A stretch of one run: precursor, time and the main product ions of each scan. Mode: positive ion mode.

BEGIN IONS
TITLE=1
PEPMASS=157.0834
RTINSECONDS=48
157.0821 999
112.9943 72
97.0306 63
125.0069 59
END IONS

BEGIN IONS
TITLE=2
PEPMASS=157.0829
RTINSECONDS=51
157.0829 999
141.0945 101
141.0578 90
121.0953 73
98.0717 57
124.9971 45
END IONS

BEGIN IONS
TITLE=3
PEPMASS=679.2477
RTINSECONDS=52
365.1348 999
337.1045 544
366.1339 280
338.1060 167
365.0578 63
367.1453 58
366.0934 42
END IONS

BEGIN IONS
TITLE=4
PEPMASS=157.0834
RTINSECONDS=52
157.0814 999
125.0953 107
105.0281 41
END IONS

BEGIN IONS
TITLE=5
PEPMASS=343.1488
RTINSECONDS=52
163.0755 999
105.0337 284
164.0772 126
163.0359 69
179.1156 63
229.0782 56
314.2014 55
113.0936 50
234.0910 50
183.0953 49
209.0732 49
267.0894 47
331.1799 45
164.0543 43
302.9541 38
283.0195 37
305.0536 37
197.0863 34
296.0938 34
315.0561 32
315.1071 31
END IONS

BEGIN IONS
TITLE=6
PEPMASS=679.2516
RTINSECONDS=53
365.1336 999
337.1017 332
366.1340 174
338.1127 87
367.1187 46
END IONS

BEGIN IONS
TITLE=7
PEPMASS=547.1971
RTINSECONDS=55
337.1026 999
338.1034 189
233.0736 181
336.9562 38
209.0545 35
END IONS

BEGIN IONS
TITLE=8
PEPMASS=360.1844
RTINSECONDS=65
163.0738 999
237.0700 131
105.0312 109
313.1282 72
157.0853 69
164.0682 69
315.1011 66
341.2742 62
END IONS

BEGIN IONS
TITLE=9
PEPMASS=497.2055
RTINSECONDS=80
337.1018 999
338.1140 194
337.0504 159
183.1028 101
337.0202 97
213.0977 68
188.8644 65
338.0596 54
340.1017 54
END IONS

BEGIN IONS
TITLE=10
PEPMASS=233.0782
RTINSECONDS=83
233.0776 999
233.0401 106
END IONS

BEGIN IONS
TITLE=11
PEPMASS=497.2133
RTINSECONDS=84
337.1053 999
338.1133 168
339.0963 152
335.2173 66
495.2779 58
END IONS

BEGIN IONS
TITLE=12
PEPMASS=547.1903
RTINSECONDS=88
337.1003 999
338.1010 163
233.0537 139
233.0911 92
312.2346 92
215.0140 90
245.1594 90
319.1751 90
337.2566 70
335.0428 49
341.0794 49
346.1101 48
389.1666 42
337.0490 40
338.3076 37
END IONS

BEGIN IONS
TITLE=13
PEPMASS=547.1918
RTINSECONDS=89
337.1081 999
337.0796 410
233.0788 185
337.0488 129
390.0413 126
527.1791 123
338.0829 118
339.0985 112
337.0224 107
408.0619 76
338.0499 56
323.3910 51
337.8699 51
409.8501 51
END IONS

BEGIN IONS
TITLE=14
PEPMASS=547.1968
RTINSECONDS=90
337.1011 999
338.1018 234
233.0785 135
232.9880 87
183.0992 69
340.0892 65
309.0470 62
505.9104 54
217.0739 53
365.1160 49
END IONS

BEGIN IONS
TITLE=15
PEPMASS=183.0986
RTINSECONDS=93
183.0986 999
141.9548 167
123.0464 141
167.0665 95
END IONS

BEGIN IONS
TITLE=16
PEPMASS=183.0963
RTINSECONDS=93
170.0631 999
89.1154 352
END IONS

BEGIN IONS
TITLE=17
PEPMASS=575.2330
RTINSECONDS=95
365.1331 999
337.1000 674
261.1111 670
366.1420 179
337.0587 160
317.1223 105
262.0641 101
417.0670 101
365.0551 97
261.0667 84
233.0768 78
336.9812 76
338.0749 76
338.0927 64
415.0287 56
358.9895 43
339.2110 39
337.7947 37
END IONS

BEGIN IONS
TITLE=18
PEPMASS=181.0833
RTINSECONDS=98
181.0800 999
101.4543 72
END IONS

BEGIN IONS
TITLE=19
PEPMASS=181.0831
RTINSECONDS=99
181.0802 999
181.0548 103
END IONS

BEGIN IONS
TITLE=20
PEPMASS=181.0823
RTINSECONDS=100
131.9760 999
159.9664 671
157.9573 459
END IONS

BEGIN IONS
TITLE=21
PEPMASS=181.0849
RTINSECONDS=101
181.0832 999
123.0711 125
END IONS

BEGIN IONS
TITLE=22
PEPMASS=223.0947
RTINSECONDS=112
205.0797 999
END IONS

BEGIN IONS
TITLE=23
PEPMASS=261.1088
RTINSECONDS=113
261.1083 999
225.1305 98
132.8758 85
187.0365 54
110.1408 39
END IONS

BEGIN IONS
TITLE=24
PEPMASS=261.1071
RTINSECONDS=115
261.1037 999
94.0645 110
111.0495 104
152.0922 41
END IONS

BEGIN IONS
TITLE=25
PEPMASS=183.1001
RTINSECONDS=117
183.0966 999
165.0882 328
123.0840 269
93.0676 183
165.0635 132
109.0633 102
125.0586 89
159.9645 89
END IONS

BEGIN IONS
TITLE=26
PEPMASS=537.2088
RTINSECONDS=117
337.1008 999
338.1113 290
225.1054 113
225.0809 105
240.9948 79
223.0950 78
375.1047 76
338.0296 72
365.1275 69
245.0523 63
355.1729 58
503.2752 57
335.1785 54
494.3490 49
226.1228 47
303.0811 47
442.1853 47
303.0278 44
274.0777 38
339.1841 38
336.7299 32
END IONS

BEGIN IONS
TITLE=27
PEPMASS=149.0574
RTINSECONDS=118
149.0597 999
105.0302 139
105.0142 119
END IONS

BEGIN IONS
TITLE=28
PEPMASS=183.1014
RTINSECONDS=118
183.0984 999
165.0923 340
165.0717 189
97.1011 148
137.0993 143
137.1371 126
END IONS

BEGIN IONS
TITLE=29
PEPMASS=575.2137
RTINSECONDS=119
337.1112 999
365.1344 735
261.1111 427
366.1359 366
337.0719 359
261.0790 308
233.0795 227
338.0760 220
223.8755 210
219.0679 207
217.1293 186
367.1687 173
369.1497 166
234.0817 163
365.0224 142
338.0996 139
260.1406 122
339.0808 122
443.0779 119
427.1370 112
238.0128 98
365.0773 91
529.1159 91
END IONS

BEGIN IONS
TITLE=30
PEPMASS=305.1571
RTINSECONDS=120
305.1595 999
303.1195 92
END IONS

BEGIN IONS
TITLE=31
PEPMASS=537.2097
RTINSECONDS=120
337.1031 999
338.1138 239
339.0442 103
338.0472 96
311.0792 80
365.1260 80
326.2011 79
303.0808 74
225.0472 73
334.1428 70
247.0815 68
267.1037 67
297.8490 52
225.0930 47
282.9880 47
365.0649 46
224.1042 39
387.1118 38
261.0653 34
END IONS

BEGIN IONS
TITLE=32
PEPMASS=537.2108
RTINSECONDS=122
337.1053 999
338.1131 262
499.1205 145
225.1157 117
340.1517 112
435.1337 108
471.1625 82
303.0280 77
370.0972 72
233.0725 70
259.0787 70
365.1075 68
152.0320 67
303.0911 67
483.3710 67
331.0728 63
285.0530 60
535.1232 58
299.1508 57
325.1893 57
339.1225 53
325.1322 48
338.0652 47
366.1174 47
225.2730 38
287.7997 30
END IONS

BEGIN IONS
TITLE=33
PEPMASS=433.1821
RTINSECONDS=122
233.0802 999
223.0929 554
301.2063 217
224.1001 201
283.0101 189
257.1333 160
271.1248 148
239.0104 136
255.9700 132
431.1645 48
232.9895 44
END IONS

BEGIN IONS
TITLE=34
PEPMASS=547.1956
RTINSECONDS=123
337.1019 999
233.0743 187
338.0999 143
337.0277 84
339.1059 67
337.1654 60
207.0901 54
234.0681 50
365.0964 43
307.1013 40
454.1259 40
213.9766 32
321.1340 32
513.1296 31
249.1138 31
END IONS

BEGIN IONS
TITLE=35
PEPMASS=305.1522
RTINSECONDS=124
138.0663 999
302.0530 893
212.9880 736
269.1007 490
287.1126 228
191.0638 210
END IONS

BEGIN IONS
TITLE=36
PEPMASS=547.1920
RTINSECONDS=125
337.1043 999
338.1077 205
233.0636 149
339.0223 70
233.0350 59
285.1598 52
545.1719 40
227.1329 35
338.0608 35
208.0952 33
END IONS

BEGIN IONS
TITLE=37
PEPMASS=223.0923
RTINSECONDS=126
145.0228 999
151.0338 928
105.0315 607
END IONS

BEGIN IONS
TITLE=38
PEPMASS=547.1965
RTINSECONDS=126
337.1023 999
338.1045 369
233.0806 185
161.9944 94
337.0318 85
105.0351 83
203.0292 74
293.2090 71
343.0754 71
517.0148 71
179.1107 68
233.0544 66
339.0776 66
518.0826 66
281.1247 61
183.0963 59
282.1440 56
285.1493 56
417.0611 56
195.2448 54
254.1097 50
391.0672 50
367.1143 45
215.1183 41
443.0863 39
339.1083 36
END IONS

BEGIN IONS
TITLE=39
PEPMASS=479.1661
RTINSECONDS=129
185.0833 999
281.0952 473
227.0914 411
209.0806 326
263.0938 307
227.0692 275
167.0650 270
317.1223 270
228.0885 254
251.0940 230
229.0518 224
262.9994 214
195.0667 206
209.1952 206
197.0712 198
326.1108 190
269.1356 184
186.0745 179
299.1169 176
209.0399 166
194.0533 163
221.0732 152
235.0893 142
262.0815 142
234.0898 134
259.0604 131
192.0733 125
281.0012 125
282.1014 120
220.0722 118
261.1173 118
185.0622 112
284.0410 112
269.0964 107
281.0563 107
175.0376 102
END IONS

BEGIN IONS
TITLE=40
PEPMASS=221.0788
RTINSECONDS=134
221.0748 999
195.6856 60
END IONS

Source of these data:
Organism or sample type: Homo sapiens
Instrument: maXis
Treatment: decomposition of donor body outdoors
Method: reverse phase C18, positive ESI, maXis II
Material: skin swab
Extract: 80% methanol
Clinical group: deceased
Dataset: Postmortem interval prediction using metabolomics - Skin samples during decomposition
